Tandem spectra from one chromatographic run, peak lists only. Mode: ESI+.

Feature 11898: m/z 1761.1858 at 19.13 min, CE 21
(175.9206,822)
(237.3127,992)
(314.2412,887)
(567.3416,929)
(692.2400,847)
(1658.2885,999)

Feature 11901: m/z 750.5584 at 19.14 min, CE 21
(88.1120,999)
(750.5578,562)

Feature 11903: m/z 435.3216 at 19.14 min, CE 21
(51.9307,293)
(68.0031,432)
(88.8784,282)
(121.9049,311)
(130.9626,337)
(275.3167,291)
(279.9375,305)
(400.4719,311)
(435.3263,999)

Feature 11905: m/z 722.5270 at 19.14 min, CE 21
(145.1864,25)
(495.2638,64)
(524.3750,27)
(551.3287,175)
(607.3906,365)
(663.4531,349)
(722.5259,999)

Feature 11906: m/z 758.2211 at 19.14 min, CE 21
(149.0449,93)
(151.1552,29)
(215.1473,28)
(221.0841,86)
(225.0429,37)
(230.8436,33)
(239.0950,52)
(250.0726,29)
(281.0512,154)
(299.0615,299)
(341.0178,72)
(355.0698,105)
(359.0288,160)
(415.0356,96)
(419.8166,28)
(429.0885,133)
(439.1730,32)
(503.1068,104)
(758.2210,999)

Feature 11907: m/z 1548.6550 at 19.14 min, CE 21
(156.7494,907)
(219.3673,979)
(222.6777,857)
(270.9727,968)
(274.9379,813)
(427.6928,999)
(701.4958,866)
(1488.8097,947)

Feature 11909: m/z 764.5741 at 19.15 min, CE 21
(84.9421,125)
(102.1277,999)
(103.1310,311)
(114.9745,147)
(124.9579,128)
(137.0830,123)
(148.0744,145)
(157.7983,128)
(172.9758,132)
(256.1669,129)
(543.0189,149)

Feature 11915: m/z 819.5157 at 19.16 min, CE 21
(128.8813,372)
(156.1746,999)
(178.9908,394)
(179.1430,405)
(249.1353,421)
(281.0392,410)
(500.8983,421)
(550.1906,414)
(716.9830,472)

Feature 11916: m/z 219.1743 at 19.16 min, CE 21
(113.9388,26)
(146.9198,21)
(173.1197,22)
(203.1440,23)
(219.1743,999)

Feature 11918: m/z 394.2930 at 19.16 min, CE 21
(149.0234,647)
(151.0277,424)
(161.7960,362)
(209.1174,999)
(211.0187,334)
(253.9326,363)
(270.7653,382)
(329.9017,411)
(394.2958,558)

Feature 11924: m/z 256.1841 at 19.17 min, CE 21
(88.0756,6)
(125.1073,6)
(194.0093,39)
(256.1840,999)

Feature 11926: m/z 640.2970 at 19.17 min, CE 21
(102.1277,999)
(103.1311,324)
(169.0235,178)
(172.1799,168)
(325.0646,155)
(331.2864,180)
(396.8962,152)

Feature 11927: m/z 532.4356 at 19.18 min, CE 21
(67.0669,397)
(94.8552,370)
(142.1227,999)
(196.9060,367)
(247.0429,335)
(352.0083,319)
(386.2027,345)
(402.1112,357)

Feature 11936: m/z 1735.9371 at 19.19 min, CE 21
(173.1700,754)
(291.5117,715)
(301.1016,651)
(388.4048,771)
(1115.0111,777)
(1187.0300,780)
(1321.4225,999)
(1336.1194,932)
(1636.5739,797)

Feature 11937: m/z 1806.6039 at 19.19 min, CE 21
(155.4391,837)
(175.6975,923)
(178.6906,759)
(203.2115,977)
(212.6623,923)
(256.7758,853)
(501.3351,894)
(836.1070,882)
(1077.0225,999)
(1362.7498,981)

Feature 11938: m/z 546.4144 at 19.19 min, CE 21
(125.9995,394)
(156.1381,999)
(172.1396,296)
(213.0470,327)

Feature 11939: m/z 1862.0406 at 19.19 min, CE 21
(203.9240,757)
(207.1253,886)
(356.0096,699)
(653.0899,901)
(1227.0601,999)
(1342.9879,916)
(1837.3186,782)

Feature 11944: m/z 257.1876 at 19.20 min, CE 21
(79.1070,11)
(158.1497,9)
(195.0130,18)
(196.0048,13)
(257.1875,999)

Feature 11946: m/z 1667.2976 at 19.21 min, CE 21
(191.8179,867)
(207.7395,807)
(278.1853,808)
(298.1191,999)
(384.2648,849)
(480.3400,898)
(667.1215,981)
(1397.4242,890)

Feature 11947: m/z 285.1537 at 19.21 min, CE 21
(116.9662,319)
(159.0130,477)
(177.9774,76)
(201.0598,337)
(204.8471,64)
(231.7542,78)
(241.0917,277)
(243.1071,613)
(274.2415,78)
(285.1540,999)

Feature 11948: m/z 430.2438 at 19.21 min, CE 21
(60.0809,330)
(64.9774,156)
(74.9309,81)
(76.0042,86)
(85.0940,93)
(112.8639,84)
(136.0999,84)
(158.9640,999)
(342.0174,112)
(430.2431,806)

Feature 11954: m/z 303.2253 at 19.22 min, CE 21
(88.1122,128)
(102.1277,999)
(139.0987,69)
(167.2054,62)

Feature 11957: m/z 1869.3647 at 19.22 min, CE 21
(171.3795,806)
(179.0563,754)
(204.0292,749)
(249.3618,700)
(273.9508,758)
(624.8778,999)
(684.5289,957)
(748.4102,637)
(821.7323,833)

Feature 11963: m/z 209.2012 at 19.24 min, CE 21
(149.0233,38)
(167.0336,5)
(209.2010,999)

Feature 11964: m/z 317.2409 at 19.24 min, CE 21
(55.0245,81)
(62.8999,82)
(102.1277,999)
(244.3095,92)

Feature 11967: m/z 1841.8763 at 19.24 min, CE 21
(153.2006,872)
(155.7696,999)
(176.2129,936)
(199.5659,964)
(382.4722,841)
(392.1774,838)
(506.1011,976)
(798.2681,865)

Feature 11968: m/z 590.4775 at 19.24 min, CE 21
(102.1276,999)
(231.7679,122)
(288.0425,126)
(297.2917,115)
(479.0860,140)

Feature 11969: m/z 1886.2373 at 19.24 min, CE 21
(186.4920,719)
(203.7360,683)
(219.2654,630)
(226.4185,689)
(255.8578,672)
(272.6743,999)
(359.0662,595)
(786.3890,686)
(972.7513,615)
(1431.7891,883)

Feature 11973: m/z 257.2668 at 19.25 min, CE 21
(59.0709,9)
(80.8685,9)
(96.0665,10)
(98.9002,9)
(140.8444,9)
(194.0090,9)
(195.0127,31)
(196.0051,11)
(237.8280,9)
(257.2668,999)

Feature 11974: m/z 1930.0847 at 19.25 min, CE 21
(167.3626,909)
(169.7824,939)
(179.6538,897)
(277.5175,999)

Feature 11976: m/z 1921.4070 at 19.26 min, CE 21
(180.0371,741)
(250.6190,821)
(419.8318,800)
(491.1429,800)
(505.1313,768)
(514.2650,809)
(765.3240,911)
(776.9742,928)
(1141.5101,813)
(1207.1428,835)
(1894.1829,999)

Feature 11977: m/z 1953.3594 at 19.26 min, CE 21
(235.2336,856)
(599.6477,886)
(611.0906,881)
(926.6929,895)
(1106.2693,999)
(1111.0410,918)
(1812.1934,982)

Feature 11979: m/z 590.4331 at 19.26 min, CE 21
(102.1278,999)
(116.0530,171)
(119.8999,167)
(127.9570,172)
(186.1889,179)
(187.0399,155)
(255.9090,147)
(337.0414,211)
(368.7559,160)
(483.1978,167)
(590.4301,231)

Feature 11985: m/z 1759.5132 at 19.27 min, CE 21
(170.4303,877)
(175.6400,868)
(194.9905,999)
(313.9484,980)

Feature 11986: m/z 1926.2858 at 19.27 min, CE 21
(172.1462,901)
(224.2534,772)
(231.2243,716)
(251.6090,853)
(261.7408,816)
(458.1589,739)
(465.8765,999)
(536.3183,945)
(551.2761,853)
(586.8958,760)
(617.6553,897)
(683.3504,870)
(714.9356,786)

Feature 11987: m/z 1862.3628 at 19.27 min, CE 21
(197.3499,763)
(202.9884,732)
(293.3461,770)
(299.4106,801)
(412.8084,852)
(670.2622,772)
(815.9270,761)
(984.4796,909)
(1109.2010,999)
(1226.6902,808)
(1666.4686,776)
(1839.3691,879)

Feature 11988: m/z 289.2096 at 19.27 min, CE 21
(52.0435,111)
(58.9820,107)
(88.1120,999)
(172.7924,99)
(183.0111,109)
(276.8640,134)

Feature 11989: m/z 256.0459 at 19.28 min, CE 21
(125.1073,92)
(157.0792,76)
(194.0093,606)
(256.0459,999)

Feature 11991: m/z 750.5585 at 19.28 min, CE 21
(88.1120,999)
(750.5579,610)

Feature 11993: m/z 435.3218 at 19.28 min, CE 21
(54.0412,356)
(141.0111,298)
(154.8614,322)
(401.0909,315)
(435.3245,999)

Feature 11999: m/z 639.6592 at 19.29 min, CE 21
(84.6158,115)
(84.9548,109)
(94.3984,100)
(102.1276,999)
(102.7774,106)
(124.8112,106)
(128.4188,107)
(129.4222,104)
(386.4851,122)
(639.6563,235)

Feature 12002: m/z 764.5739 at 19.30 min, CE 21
(102.1277,999)
(764.5738,369)

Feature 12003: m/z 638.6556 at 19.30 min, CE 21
(102.1277,999)
(158.9642,58)
(537.5328,147)
(565.5645,77)
(638.6567,289)

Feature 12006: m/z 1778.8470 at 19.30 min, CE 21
(222.3782,799)
(302.2868,746)
(775.4650,743)
(931.1439,999)
(945.7629,758)
(1571.7726,753)
(1690.9551,795)

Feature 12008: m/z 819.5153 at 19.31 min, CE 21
(87.9604,437)
(140.8855,342)
(156.1747,999)
(163.9557,379)
(180.9617,354)
(205.2140,318)
(339.3889,373)
(340.2045,357)
(348.9666,336)
(409.7255,345)
(415.7368,342)
(451.8609,348)
(549.0380,391)
(549.1904,364)
(681.9919,362)

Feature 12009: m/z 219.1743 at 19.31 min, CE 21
(70.9124,22)
(89.1082,29)
(127.1440,24)
(130.9479,23)
(209.9426,24)
(219.1741,999)

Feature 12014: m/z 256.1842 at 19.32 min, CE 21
(125.1074,9)
(194.0093,40)
(256.1840,999)

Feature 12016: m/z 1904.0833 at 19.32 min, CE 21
(183.1463,999)
(198.9946,814)
(252.4826,919)
(253.4859,836)
(613.2362,955)
(657.0981,939)

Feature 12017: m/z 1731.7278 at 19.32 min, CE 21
(175.8357,767)
(254.1825,799)
(302.0422,999)
(1132.7599,865)
(1629.2708,915)

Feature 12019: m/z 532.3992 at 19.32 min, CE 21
(142.1226,999)
(178.0992,256)
(236.9675,232)
(249.9586,245)
(326.8633,247)
(344.2668,236)

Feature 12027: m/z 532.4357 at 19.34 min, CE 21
(142.1222,999)
(195.1734,215)
(286.3360,242)
(369.1937,215)

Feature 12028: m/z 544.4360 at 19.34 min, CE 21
(72.0145,450)
(73.9266,458)
(122.8336,472)
(162.1451,452)
(227.0829,999)
(239.7880,564)
(270.8917,489)
(275.7809,541)
(367.1787,476)
(491.9237,502)
(526.0520,481)

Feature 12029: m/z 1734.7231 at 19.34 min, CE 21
(159.4739,854)
(181.6284,940)
(184.8314,802)
(262.5326,855)
(1442.7651,999)

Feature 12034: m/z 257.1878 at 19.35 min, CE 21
(88.0757,10)
(89.9566,8)
(124.9419,9)
(195.0123,32)
(257.1875,999)

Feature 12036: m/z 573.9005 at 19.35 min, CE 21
(72.0067,867)
(124.9211,768)
(172.1757,999)
(384.2937,928)

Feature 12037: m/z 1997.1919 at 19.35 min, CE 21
(164.2745,733)
(195.6697,736)
(286.3819,698)
(479.1567,812)
(629.9303,828)
(822.7563,864)
(1481.6180,999)

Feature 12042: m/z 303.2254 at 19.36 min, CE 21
(57.9373,84)
(87.8901,97)
(102.1276,999)
(142.0393,102)
(157.0300,73)
(181.1666,74)
(291.0283,80)

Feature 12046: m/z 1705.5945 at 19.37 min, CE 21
(185.0424,916)
(248.2874,763)
(291.9218,774)
(461.9995,811)
(528.3179,735)
(1160.0356,999)
(1611.0698,883)

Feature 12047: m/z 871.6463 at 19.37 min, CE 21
(209.2011,999)
(279.0993,122)
(290.0247,102)
(361.7925,116)

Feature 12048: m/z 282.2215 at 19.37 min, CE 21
(60.9055,40)
(121.9823,42)
(282.2220,999)

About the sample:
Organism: Homo sapiens; human cytomegalovirus
Acquired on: Thermo Orbitrap Exploris 240
Strain: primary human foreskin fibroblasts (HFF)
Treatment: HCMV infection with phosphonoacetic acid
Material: cultured primary fibroblast cells
Dose: 100 ug/mL
Time: 72 hours post infection
Method: positive mode, reversed phase C18
Study: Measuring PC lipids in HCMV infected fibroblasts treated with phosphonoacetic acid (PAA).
